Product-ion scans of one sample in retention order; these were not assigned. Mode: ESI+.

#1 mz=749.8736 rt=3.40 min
- 715.124; 100
- 731.385; 13
- 732.203; 12
- 733.195; 14
- 747.347; 5

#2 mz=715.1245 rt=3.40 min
- 187.041; 66
- 210.970; 36
- 224.999; 33
- 227.106; 47
- 264.930; 53
- 291.024; 37
- 443.163; 41
- 523.176; 41
- 529.204; 46
- 541.229; 49
- 563.274; 44
- 565.267; 54
- 579.289; 47
- 591.195; 40
- 633.304; 65
- 659.378; 38
- 697.396; 100
- 700.289; 56

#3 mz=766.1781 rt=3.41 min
- 174.966; 7
- 188.900; 12
- 203.048; 7
- 217.111; 10
- 231.213; 7
- 241.048; 11
- 256.912; 27
- 259.110; 8
- 299.177; 7
- 531.173; 8
- 599.219; 9
- 667.337; 7
- 713.220; 12
- 731.253; 52
- 732.283; 21
- 747.252; 7
- 749.112; 100
- 750.279; 44

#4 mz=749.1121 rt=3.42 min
- 217.130; 9
- 257.005; 10
- 323.259; 11
- 325.218; 7
- 353.303; 10
- 381.251; 11
- 435.257; 8
- 477.291; 7
- 487.223; 7
- 543.201; 8
- 611.211; 7
- 693.521; 12
- 713.047; 13
- 731.205; 100
- 732.353; 28
- 746.614; 8
- 747.300; 11
- 749.108; 41

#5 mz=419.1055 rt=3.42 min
- 120.978; 8
- 126.994; 75
- 128.022; 6
- 148.947; 51
- 167.013; 8
- 171.141; 5
- 274.255; 27
- 274.873; 100
- 276.031; 16
- 292.912; 43
- 294.011; 7
- 399.241; 11
- 400.376; 6
- 401.309; 5
- 403.227; 4

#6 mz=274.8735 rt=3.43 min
- 71.036; 35
- 85.090; 36
- 126.976; 100
- 149.029; 82

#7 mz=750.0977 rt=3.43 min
- 715.127; 100
- 716.312; 9
- 731.347; 12
- 732.244; 12
- 733.144; 14

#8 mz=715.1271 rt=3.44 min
- 187.094; 71
- 227.133; 49
- 253.067; 37
- 264.991; 74
- 291.037; 50
- 293.051; 45
- 495.237; 40
- 497.165; 40
- 529.201; 51
- 537.233; 41
- 541.275; 65
- 565.139; 75
- 591.226; 41
- 605.216; 35
- 633.311; 100
- 659.284; 49
- 697.422; 60
- 700.273; 46

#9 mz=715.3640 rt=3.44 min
- 187.048; 70
- 225.000; 100
- 227.008; 98
- 264.956; 33
- 316.988; 30
- 523.177; 35
- 529.384; 76
- 541.262; 52
- 565.281; 36
- 577.057; 31
- 579.276; 31
- 591.304; 45
- 605.259; 28
- 633.333; 53
- 659.282; 26
- 696.383; 29
- 697.180; 49
- 713.297; 65

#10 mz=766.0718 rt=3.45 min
- 175.093; 12
- 177.133; 9
- 189.080; 10
- 203.119; 11
- 231.154; 9
- 241.048; 15
- 257.099; 33
- 259.104; 12
- 283.156; 11
- 531.248; 11
- 543.242; 10
- 599.185; 12
- 713.321; 24
- 731.216; 76
- 732.171; 19
- 748.593; 18
- 749.295; 100
- 750.292; 51

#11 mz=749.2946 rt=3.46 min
- 189.108; 12
- 259.137; 10
- 322.962; 17
- 325.322; 15
- 353.240; 11
- 357.111; 10
- 381.324; 16
- 449.160; 11
- 529.376; 15
- 543.147; 13
- 597.329; 12
- 625.409; 16
- 689.128; 11
- 713.321; 19
- 729.362; 18
- 731.316; 100
- 732.304; 45
- 747.257; 15

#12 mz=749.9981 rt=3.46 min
- 715.120; 100
- 716.165; 6
- 731.248; 15
- 732.277; 15
- 733.213; 13
- 748.330; 5

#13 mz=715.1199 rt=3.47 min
- 186.991; 68
- 213.063; 45
- 227.089; 68
- 264.993; 76
- 291.072; 58
- 293.108; 55
- 497.146; 51
- 523.086; 43
- 541.337; 87
- 565.237; 52
- 579.169; 48
- 591.161; 56
- 631.217; 55
- 633.153; 99
- 659.306; 52
- 697.293; 100
- 700.222; 79
- 713.279; 48

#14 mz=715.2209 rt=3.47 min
- 187.093; 58
- 224.990; 100
- 227.007; 82
- 264.985; 31
- 317.091; 28
- 319.156; 26
- 387.074; 26
- 523.059; 34
- 529.309; 48
- 541.153; 49
- 565.262; 32
- 579.304; 31
- 591.184; 51
- 633.238; 46
- 659.273; 31
- 696.123; 33
- 697.216; 56
- 713.244; 48

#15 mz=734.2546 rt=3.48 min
- 187.000; 8
- 226.967; 7
- 308.960; 17
- 310.073; 12
- 373.112; 7
- 529.240; 4
- 635.190; 5
- 714.224; 9
- 715.299; 100
- 716.424; 67
- 717.304; 46
- 732.295; 17

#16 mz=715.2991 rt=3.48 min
- 186.970; 100
- 217.123; 33
- 224.991; 39
- 226.965; 30
- 267.089; 46
- 269.158; 30
- 291.123; 34
- 497.416; 30
- 525.115; 35
- 529.327; 64
- 541.362; 49
- 565.283; 39
- 619.187; 30
- 633.317; 48
- 659.259; 58
- 696.530; 33
- 697.429; 44
- 699.304; 38

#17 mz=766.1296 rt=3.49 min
- 175.046; 8
- 189.031; 11
- 203.162; 8
- 241.078; 9
- 256.992; 27
- 259.069; 9
- 283.118; 11
- 299.114; 9
- 543.251; 8
- 599.238; 9
- 667.265; 9
- 713.271; 20
- 731.300; 55
- 732.430; 15
- 747.216; 10
- 748.055; 9
- 749.250; 100
- 750.308; 35

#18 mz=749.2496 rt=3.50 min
- 189.142; 9
- 230.930; 9
- 323.229; 23
- 325.320; 11
- 341.151; 8
- 449.203; 9
- 543.344; 10
- 557.301; 10
- 599.249; 9
- 625.022; 9
- 667.203; 11
- 689.283; 12
- 713.315; 29
- 729.243; 14
- 730.243; 9
- 731.213; 100
- 732.429; 18
- 747.406; 11

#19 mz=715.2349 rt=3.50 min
- 187.035; 63
- 224.933; 100
- 227.045; 74
- 265.100; 34
- 317.060; 41
- 359.075; 28
- 523.193; 36
- 529.275; 61
- 541.320; 46
- 565.222; 39
- 579.301; 27
- 591.268; 39
- 605.312; 29
- 633.100; 58
- 659.133; 30
- 696.144; 41
- 697.193; 47
- 713.146; 71

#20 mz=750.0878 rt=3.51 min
- 715.133; 100
- 716.230; 18
- 730.270; 7
- 731.295; 21
- 732.266; 22
- 733.224; 18
- 748.324; 9

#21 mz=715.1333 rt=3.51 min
- 187.126; 43
- 200.996; 51
- 227.052; 80
- 253.114; 47
- 265.015; 74
- 291.149; 63
- 443.219; 43
- 497.174; 43
- 523.155; 44
- 529.304; 46
- 541.184; 47
- 565.335; 53
- 591.212; 71
- 605.249; 53
- 633.286; 100
- 697.348; 75
- 700.258; 53
- 713.234; 53

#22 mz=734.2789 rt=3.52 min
- 187.011; 10
- 225.137; 5
- 226.974; 11
- 309.019; 22
- 309.962; 16
- 311.138; 5
- 373.076; 9
- 529.306; 5
- 531.289; 4
- 541.203; 5
- 567.191; 6
- 635.248; 5
- 714.564; 33
- 715.255; 100
- 716.237; 65
- 717.315; 71
- 718.372; 5
- 732.337; 26

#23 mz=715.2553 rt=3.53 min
- 187.052; 100
- 226.972; 68
- 265.076; 45
- 267.098; 54
- 319.058; 33
- 449.262; 41
- 469.081; 32
- 529.214; 63
- 541.351; 49
- 543.257; 32
- 591.170; 41
- 605.224; 36
- 606.375; 32
- 619.205; 37
- 633.143; 47
- 635.348; 32
- 697.253; 52
- 698.326; 33

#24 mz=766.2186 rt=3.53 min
- 175.065; 11
- 189.133; 12
- 231.085; 9
- 240.944; 11
- 257.078; 18
- 259.069; 9
- 283.216; 9
- 531.106; 9
- 543.291; 10
- 599.215; 10
- 713.284; 26
- 715.242; 9
- 731.327; 59
- 732.267; 15
- 746.941; 14
- 748.246; 12
- 749.268; 100
- 750.200; 29

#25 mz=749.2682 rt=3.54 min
- 188.898; 7
- 213.087; 9
- 283.145; 8
- 323.227; 9
- 333.036; 7
- 475.173; 21
- 529.201; 8
- 543.371; 30
- 625.316; 8
- 667.099; 16
- 689.406; 17
- 713.395; 14
- 729.242; 18
- 730.212; 8
- 731.312; 100
- 732.252; 24
- 747.301; 20
- 749.270; 77

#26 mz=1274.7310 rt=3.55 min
- 290.933; 100
- 386.321; 57
- 464.882; 67
- 502.837; 56
- 531.744; 66
- 540.161; 51
- 560.747; 62
- 647.893; 51
- 672.176; 51
- 734.654; 52
- 790.333; 72
- 846.335; 56
- 964.282; 80
- 1022.275; 70
- 1080.320; 54
- 1138.454; 69
- 1271.770; 63
- 1272.775; 75

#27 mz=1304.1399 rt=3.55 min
- 290.908; 44
- 328.132; 44
- 348.713; 42
- 406.779; 54
- 444.790; 43
- 540.026; 38
- 677.189; 41
- 705.220; 39
- 730.409; 40
- 734.724; 58
- 846.223; 62
- 848.318; 54
- 964.206; 41
- 1022.251; 43
- 1196.356; 41
- 1254.341; 38
- 1301.661; 100
- 1302.528; 63

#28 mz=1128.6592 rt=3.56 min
- 233.162; 36
- 290.957; 53
- 348.861; 37
- 407.042; 31
- 465.211; 62
- 614.221; 47
- 672.202; 55
- 730.182; 42
- 772.346; 30
- 788.280; 59
- 845.747; 37
- 846.406; 50
- 904.338; 71
- 905.348; 45
- 962.322; 45
- 1020.277; 45
- 1078.229; 43
- 1126.555; 100

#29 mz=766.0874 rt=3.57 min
- 174.994; 8
- 189.056; 12
- 202.958; 9
- 217.046; 10
- 241.041; 11
- 257.037; 19
- 283.149; 10
- 543.235; 14
- 713.276; 28
- 715.338; 12
- 731.138; 51
- 732.318; 14
- 747.240; 9
- 748.312; 13
- 749.181; 100
- 750.363; 22
- 763.436; 12
- 764.397; 11

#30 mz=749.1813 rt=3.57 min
- 189.078; 15
- 255.217; 9
- 257.127; 11
- 285.139; 10
- 297.228; 9
- 323.285; 12
- 353.313; 13
- 491.337; 10
- 529.256; 11
- 543.275; 29
- 625.201; 12
- 654.419; 12
- 713.278; 16
- 715.287; 11
- 730.253; 9
- 731.276; 100
- 732.363; 20
- 747.324; 21

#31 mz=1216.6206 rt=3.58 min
- 290.925; 75
- 348.763; 81
- 386.930; 40
- 464.907; 43
- 502.708; 58
- 531.834; 43
- 589.658; 53
- 618.680; 40
- 647.468; 40
- 672.191; 57
- 676.752; 58
- 788.105; 47
- 848.273; 40
- 906.290; 42
- 962.267; 44
- 1022.329; 42
- 1197.333; 48
- 1214.055; 100

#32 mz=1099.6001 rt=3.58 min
- 232.900; 55
- 291.090; 47
- 348.882; 63
- 407.167; 46
- 498.182; 56
- 531.608; 44
- 556.171; 46
- 614.175; 71
- 618.532; 41
- 672.164; 49
- 730.219; 75
- 788.245; 54
- 846.231; 99
- 904.327; 69
- 962.163; 63
- 963.297; 38
- 1020.292; 48
- 1097.428; 100

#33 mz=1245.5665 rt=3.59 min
- 270.336; 45
- 290.935; 79
- 348.929; 51
- 406.864; 60
- 464.942; 57
- 531.469; 60
- 560.496; 42
- 589.804; 40
- 614.106; 41
- 616.191; 43
- 647.728; 74
- 731.984; 39
- 788.385; 41
- 846.285; 63
- 906.244; 56
- 908.481; 54
- 1024.574; 39
- 1243.260; 100

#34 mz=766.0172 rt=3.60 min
- 189.075; 12
- 215.063; 9
- 217.027; 9
- 240.923; 10
- 257.056; 16
- 283.191; 9
- 299.069; 9
- 543.212; 13
- 599.236; 9
- 713.254; 27
- 715.277; 14
- 731.278; 51
- 732.366; 9
- 747.315; 9
- 749.257; 100
- 750.242; 26
- 763.357; 9
- 764.217; 21

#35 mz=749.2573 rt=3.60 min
- 229.051; 15
- 299.225; 12
- 323.246; 20
- 327.331; 13
- 446.839; 13
- 529.337; 19
- 543.348; 35
- 571.159; 18
- 639.120; 12
- 667.298; 18
- 713.243; 23
- 715.184; 15
- 729.367; 23
- 730.204; 13
- 731.316; 100
- 732.392; 17
- 747.254; 16
- 749.268; 60

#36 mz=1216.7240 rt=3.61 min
- 270.161; 49
- 291.020; 80
- 328.387; 56
- 348.832; 73
- 406.885; 76
- 473.410; 66
- 502.755; 100
- 531.632; 53
- 560.682; 52
- 589.646; 48
- 647.731; 72
- 672.306; 48
- 705.664; 52
- 793.314; 51
- 846.208; 75
- 904.228; 49
- 906.313; 51
- 1214.077; 79

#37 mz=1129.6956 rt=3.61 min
- 232.972; 76
- 290.941; 100
- 349.119; 55
- 415.369; 51
- 465.185; 91
- 556.235; 58
- 560.532; 63
- 672.262; 55
- 705.773; 63
- 730.282; 51
- 788.140; 78
- 846.251; 64
- 904.185; 55
- 962.240; 60
- 963.248; 55
- 1020.273; 64
- 1126.918; 59
- 1127.654; 89

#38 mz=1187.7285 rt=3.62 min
- 291.237; 52
- 349.137; 61
- 406.903; 68
- 415.692; 50
- 464.833; 61
- 502.794; 83
- 523.188; 88
- 531.815; 61
- 589.834; 67
- 614.109; 49
- 672.163; 67
- 705.580; 50
- 730.305; 58
- 732.322; 52
- 788.242; 63
- 846.258; 70
- 962.236; 60
- 1185.138; 100

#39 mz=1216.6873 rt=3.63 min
- 290.910; 88
- 328.669; 100
- 349.012; 87
- 444.523; 53
- 464.779; 72
- 473.568; 64
- 482.078; 54
- 561.258; 53
- 614.222; 54
- 619.332; 81
- 672.226; 60
- 676.425; 68
- 788.342; 69
- 846.354; 67
- 848.230; 66
- 904.356; 66
- 966.530; 60
- 1214.431; 68

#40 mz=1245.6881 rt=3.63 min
- 290.979; 73
- 348.913; 58
- 406.926; 55
- 444.711; 38
- 465.095; 43
- 473.761; 46
- 523.264; 38
- 531.937; 44
- 560.833; 49
- 589.876; 37
- 618.807; 41
- 647.800; 39
- 676.577; 51
- 730.214; 44
- 788.296; 41
- 848.358; 39
- 964.399; 42
- 1243.095; 100

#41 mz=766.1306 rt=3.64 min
- 189.071; 12
- 231.138; 7
- 241.047; 9
- 257.068; 16
- 283.252; 7
- 461.020; 7
- 543.312; 12
- 667.188; 7
- 713.276; 23
- 714.458; 7
- 715.277; 10
- 731.320; 45
- 732.320; 11
- 747.168; 9
- 749.334; 100
- 750.323; 28
- 763.681; 16
- 764.596; 17

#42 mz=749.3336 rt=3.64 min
- 189.089; 14
- 215.077; 10
- 257.012; 11
- 285.230; 10
- 323.166; 11
- 475.338; 12
- 529.266; 11
- 543.401; 29
- 585.251; 10
- 599.178; 16
- 625.252; 18
- 639.105; 11
- 729.339; 18
- 730.299; 15
- 731.358; 100
- 732.152; 10
- 747.335; 18
- 749.327; 79

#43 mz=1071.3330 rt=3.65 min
- 233.053; 39
- 290.903; 30
- 348.865; 32
- 406.163; 100
- 407.150; 56
- 415.402; 28
- 498.048; 22
- 502.807; 24
- 556.210; 23
- 672.334; 27
- 728.292; 21
- 730.276; 37
- 788.266; 34
- 846.112; 43
- 904.295; 30
- 962.155; 26
- 1068.539; 29
- 1069.557; 35

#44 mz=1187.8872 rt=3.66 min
- 270.216; 61
- 290.855; 96
- 299.260; 73
- 465.002; 76
- 473.821; 63
- 502.681; 61
- 523.157; 74
- 531.685; 60
- 560.739; 100
- 618.828; 63
- 647.695; 93
- 672.196; 68
- 676.479; 59
- 730.233; 79
- 732.336; 57
- 734.488; 58
- 904.224; 98
- 1185.232; 66

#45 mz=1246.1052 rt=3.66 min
- 290.845; 93
- 357.367; 62
- 473.707; 76
- 502.673; 55
- 522.987; 57
- 531.961; 56
- 560.687; 84
- 580.968; 55
- 618.459; 52
- 676.636; 69
- 734.687; 62
- 792.541; 64
- 850.733; 71
- 879.579; 90
- 908.434; 54
- 1024.553; 54
- 1080.432; 55
- 1243.470; 100

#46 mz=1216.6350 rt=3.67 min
- 290.922; 100
- 349.009; 52
- 357.290; 56
- 386.330; 50
- 406.842; 56
- 523.009; 54
- 556.214; 47
- 589.468; 49
- 614.083; 52
- 730.234; 46
- 734.514; 64
- 763.677; 56
- 788.266; 55
- 790.260; 47
- 962.204; 54
- 964.221; 59
- 966.717; 50
- 1214.601; 48

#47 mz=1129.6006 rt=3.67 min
- 233.030; 85
- 291.147; 88
- 299.035; 83
- 328.336; 61
- 349.157; 64
- 406.843; 87
- 464.864; 64
- 503.222; 72
- 531.781; 70
- 614.203; 86
- 618.937; 74
- 672.236; 62
- 730.335; 75
- 788.360; 100
- 846.365; 74
- 904.321; 74
- 1078.284; 62
- 1127.274; 83

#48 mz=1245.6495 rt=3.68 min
- 290.958; 94
- 348.947; 100
- 386.745; 69
- 407.037; 65
- 473.726; 69
- 523.116; 52
- 531.673; 64
- 560.744; 99
- 589.622; 72
- 618.829; 99
- 676.578; 75
- 763.792; 82
- 790.220; 78
- 846.201; 65
- 848.235; 55
- 1004.398; 55
- 1022.378; 61
- 1243.757; 98

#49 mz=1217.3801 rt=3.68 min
- 290.995; 86
- 348.893; 71
- 407.032; 69
- 473.432; 95
- 522.849; 65
- 531.737; 83
- 589.673; 73
- 618.775; 94
- 647.750; 100
- 672.357; 66
- 676.430; 70
- 705.737; 84
- 734.776; 78
- 904.358; 70
- 937.639; 80
- 964.339; 67
- 1214.524; 74
- 1215.243; 71

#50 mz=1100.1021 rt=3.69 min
- 233.052; 77
- 270.274; 77
- 290.859; 89
- 348.770; 100
- 406.959; 50
- 464.989; 63
- 614.168; 68
- 618.546; 74
- 672.137; 76
- 676.575; 53
- 730.256; 88
- 734.700; 54
- 788.209; 71
- 821.540; 68
- 846.274; 75
- 904.347; 68
- 1020.475; 50
- 1097.611; 57

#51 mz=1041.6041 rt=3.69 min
- 233.107; 78
- 290.882; 88
- 349.154; 44
- 357.310; 46
- 407.003; 72
- 502.479; 52
- 556.133; 76
- 612.110; 45
- 614.252; 69
- 672.227; 96
- 730.237; 94
- 732.220; 45
- 788.328; 76
- 846.264; 100
- 902.251; 44
- 904.198; 65
- 962.426; 67
- 1040.096; 53

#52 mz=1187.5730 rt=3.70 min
- 290.953; 83
- 386.722; 79
- 415.791; 65
- 465.034; 56
- 473.576; 100
- 523.148; 59
- 531.699; 79
- 589.613; 69
- 618.732; 79
- 674.203; 56
- 730.062; 64
- 763.669; 56
- 788.269; 75
- 790.248; 65
- 846.138; 86
- 879.359; 55
- 904.279; 57
- 962.393; 53

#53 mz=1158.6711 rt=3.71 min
- 233.142; 73
- 290.882; 92
- 348.727; 100
- 464.913; 82
- 473.557; 62
- 522.902; 63
- 531.685; 68
- 560.701; 72
- 589.784; 63
- 618.675; 74
- 647.644; 65
- 732.244; 66
- 763.544; 62
- 788.238; 83
- 846.333; 85
- 904.330; 67
- 906.266; 66
- 962.378; 62

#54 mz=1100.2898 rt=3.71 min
- 233.067; 100
- 270.702; 52
- 291.119; 72
- 348.983; 86
- 357.710; 79
- 444.427; 59
- 465.189; 59
- 502.756; 55
- 560.672; 66
- 618.373; 56
- 672.175; 55
- 730.152; 68
- 734.681; 54
- 788.261; 85
- 789.381; 53
- 846.196; 58
- 904.119; 91
- 1062.876; 57

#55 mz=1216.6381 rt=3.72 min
- 291.042; 85
- 348.913; 100
- 407.001; 58
- 415.889; 73
- 473.773; 52
- 531.485; 59
- 540.031; 62
- 560.397; 72
- 589.570; 57
- 730.227; 59
- 846.262; 52
- 848.244; 53
- 904.217; 58
- 906.242; 56
- 962.328; 64
- 964.358; 62
- 1022.324; 64
- 1214.251; 65

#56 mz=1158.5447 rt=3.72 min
- 233.032; 99
- 290.914; 100
- 348.951; 67
- 357.377; 84
- 406.988; 66
- 465.096; 70
- 473.536; 68
- 502.609; 81
- 522.995; 75
- 560.649; 95
- 589.715; 78
- 647.728; 100
- 672.247; 79
- 676.784; 70
- 734.663; 77
- 763.421; 76
- 846.253; 74
- 850.302; 79

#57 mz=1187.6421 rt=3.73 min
- 290.807; 100
- 348.897; 55
- 407.022; 50
- 464.943; 77
- 502.695; 61
- 523.139; 65
- 531.719; 67
- 560.619; 73
- 589.632; 73
- 618.637; 61
- 705.869; 56
- 732.284; 67
- 763.819; 68
- 788.310; 55
- 790.253; 59
- 906.253; 62
- 908.732; 51
- 964.345; 60

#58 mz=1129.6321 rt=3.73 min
- 233.043; 100
- 290.963; 77
- 348.816; 98
- 386.397; 71
- 415.768; 73
- 464.925; 96
- 473.732; 93
- 502.671; 78
- 531.759; 73
- 560.521; 77
- 589.445; 75
- 614.234; 59
- 647.638; 66
- 730.252; 72
- 734.567; 75
- 788.276; 67
- 846.296; 68
- 904.380; 72

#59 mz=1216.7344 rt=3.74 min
- 270.325; 51
- 291.061; 98
- 349.175; 59
- 357.413; 50
- 407.167; 49
- 444.727; 70
- 502.811; 54
- 531.751; 50
- 540.189; 56
- 589.745; 100
- 618.771; 66
- 676.724; 67
- 732.419; 62
- 763.621; 52
- 790.267; 52
- 848.378; 61
- 906.344; 51
- 963.227; 48

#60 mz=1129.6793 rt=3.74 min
- 233.068; 85
- 290.975; 74
- 328.374; 85
- 357.443; 48
- 464.947; 64
- 473.689; 71
- 502.792; 54
- 531.441; 65
- 556.162; 49
- 560.651; 100
- 589.609; 46
- 614.263; 66
- 672.175; 51
- 676.567; 54
- 730.281; 66
- 788.102; 53
- 904.168; 55
- 962.255; 44

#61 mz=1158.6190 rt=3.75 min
- 233.068; 55
- 290.887; 100
- 299.306; 47
- 348.864; 72
- 386.455; 47
- 406.901; 76
- 502.665; 56
- 531.780; 81
- 560.633; 80
- 618.622; 61
- 647.722; 56
- 705.910; 55
- 730.178; 45
- 734.661; 63
- 792.589; 48
- 846.256; 50
- 962.268; 51
- 1080.237; 44

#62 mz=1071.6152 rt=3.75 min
- 233.069; 100
- 291.211; 53
- 328.406; 55
- 349.018; 52
- 357.717; 52
- 406.314; 58
- 407.095; 59
- 464.999; 58
- 531.654; 58
- 555.971; 54
- 560.797; 77
- 589.617; 55
- 705.759; 50
- 730.247; 55
- 734.503; 57
- 788.166; 89
- 792.938; 56
- 846.348; 77

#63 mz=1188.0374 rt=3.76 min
- 290.843; 100
- 299.362; 65
- 348.710; 86
- 386.352; 63
- 444.665; 74
- 465.141; 73
- 473.320; 63
- 502.721; 78
- 531.443; 68
- 560.761; 82
- 618.581; 72
- 672.301; 70
- 676.545; 64
- 730.163; 77
- 734.565; 81
- 790.214; 71
- 848.275; 79
- 906.337; 62

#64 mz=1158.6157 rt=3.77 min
- 233.077; 70
- 291.153; 58
- 328.664; 80
- 348.828; 100
- 407.016; 70
- 415.980; 55
- 444.708; 57
- 464.879; 76
- 614.220; 60
- 618.546; 56
- 647.534; 60
- 676.465; 56
- 730.223; 59
- 734.656; 60
- 788.330; 57
- 846.313; 60
- 848.211; 64
- 904.441; 62

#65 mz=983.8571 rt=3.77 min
- 233.032; 100
- 290.926; 49
- 348.953; 57
- 357.249; 39
- 415.457; 43
- 465.036; 37
- 502.473; 43
- 531.751; 42
- 556.192; 37
- 614.266; 48
- 618.657; 55
- 672.225; 75
- 676.581; 36
- 728.289; 42
- 730.166; 58
- 788.202; 52
- 845.998; 47
- 904.213; 42

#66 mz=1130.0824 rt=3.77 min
- 233.062; 79
- 270.320; 69
- 290.932; 100
- 349.019; 87
- 444.518; 73
- 465.089; 93
- 531.824; 91
- 560.462; 70
- 589.748; 76
- 618.763; 80
- 676.683; 69
- 705.781; 68
- 730.144; 69
- 788.172; 80
- 790.338; 69
- 792.655; 100
- 848.365; 66
- 962.222; 66

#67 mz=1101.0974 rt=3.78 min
- 233.031; 64
- 261.865; 38
- 291.025; 100
- 349.052; 48
- 357.731; 62
- 407.012; 55
- 444.737; 60
- 473.675; 48
- 502.661; 62
- 560.832; 44
- 672.345; 37
- 705.603; 59
- 730.195; 48
- 734.410; 38
- 788.276; 45
- 792.655; 38
- 846.305; 55
- 904.301; 56

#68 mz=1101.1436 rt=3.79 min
- 233.045; 100
- 290.966; 84
- 299.178; 52
- 357.773; 55
- 406.804; 66
- 415.703; 68
- 444.778; 65
- 465.060; 59
- 473.652; 49
- 502.528; 52
- 560.770; 51
- 589.642; 49
- 614.044; 50
- 647.564; 48
- 730.207; 68
- 788.248; 54
- 821.571; 51
- 846.406; 65

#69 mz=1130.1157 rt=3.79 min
- 233.066; 72
- 290.922; 87
- 328.334; 100
- 348.949; 71
- 386.660; 71
- 406.712; 63
- 415.699; 61
- 465.104; 57
- 482.234; 59
- 502.614; 58
- 522.912; 54
- 560.672; 85
- 589.724; 95
- 614.218; 53
- 647.542; 66
- 730.263; 53
- 788.236; 69
- 792.512; 61

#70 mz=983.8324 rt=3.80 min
- 232.943; 100
- 261.906; 35
- 291.041; 64
- 299.324; 35
- 348.928; 49
- 407.138; 46
- 415.656; 45
- 464.864; 38
- 473.749; 42
- 502.584; 38
- 556.313; 32
- 589.568; 34
- 614.213; 41
- 647.666; 36
- 672.280; 41
- 730.002; 54
- 788.249; 56
- 846.186; 36

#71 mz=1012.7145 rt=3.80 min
- 232.867; 100
- 270.257; 39
- 290.957; 59
- 299.677; 69
- 348.806; 52
- 406.994; 47
- 464.828; 62
- 502.584; 48
- 560.621; 38
- 589.733; 35
- 614.219; 37
- 647.889; 35
- 672.227; 39
- 705.542; 44
- 730.269; 33
- 788.253; 61
- 846.315; 49
- 904.280; 34

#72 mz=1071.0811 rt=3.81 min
- 232.977; 96
- 290.900; 91
- 299.284; 74
- 328.311; 76
- 349.081; 81
- 406.234; 61
- 406.941; 100
- 415.486; 77
- 444.520; 62
- 464.863; 77
- 502.784; 79
- 556.232; 56
- 560.566; 80
- 672.214; 75
- 676.626; 62
- 730.279; 69
- 788.258; 66
- 846.224; 57

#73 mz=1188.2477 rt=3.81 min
- 270.263; 59
- 290.891; 95
- 328.330; 65
- 348.805; 100
- 357.222; 55
- 415.691; 68
- 444.457; 73
- 465.056; 67
- 502.790; 75
- 522.864; 59
- 531.715; 79
- 589.818; 75
- 676.715; 58
- 705.941; 60
- 732.404; 55
- 788.091; 60
- 790.258; 88
- 792.897; 59

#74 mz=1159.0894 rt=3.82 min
- 232.979; 69
- 290.893; 100
- 348.869; 73
- 415.443; 88
- 444.522; 70
- 464.864; 87
- 502.758; 75
- 531.425; 70
- 560.557; 75
- 589.717; 66
- 618.516; 67
- 647.726; 86
- 656.252; 65
- 672.242; 77
- 705.798; 76
- 730.289; 72
- 734.429; 83
- 788.283; 74

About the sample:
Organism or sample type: Natronocalculus amylovorans
MS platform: LTQ XL
Study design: Intact polar lipids of halo(alkali)philic archaea from hypersaline lakes were profiled, one run per strain. The design is a survey of lipid composition across species, with no experimental treatment.
Run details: material: archaeal biomass lipid extract; setting: hypersaline lake isolate
Dataset: Lipidome of archaea From Hypersaline Lakes2
Repository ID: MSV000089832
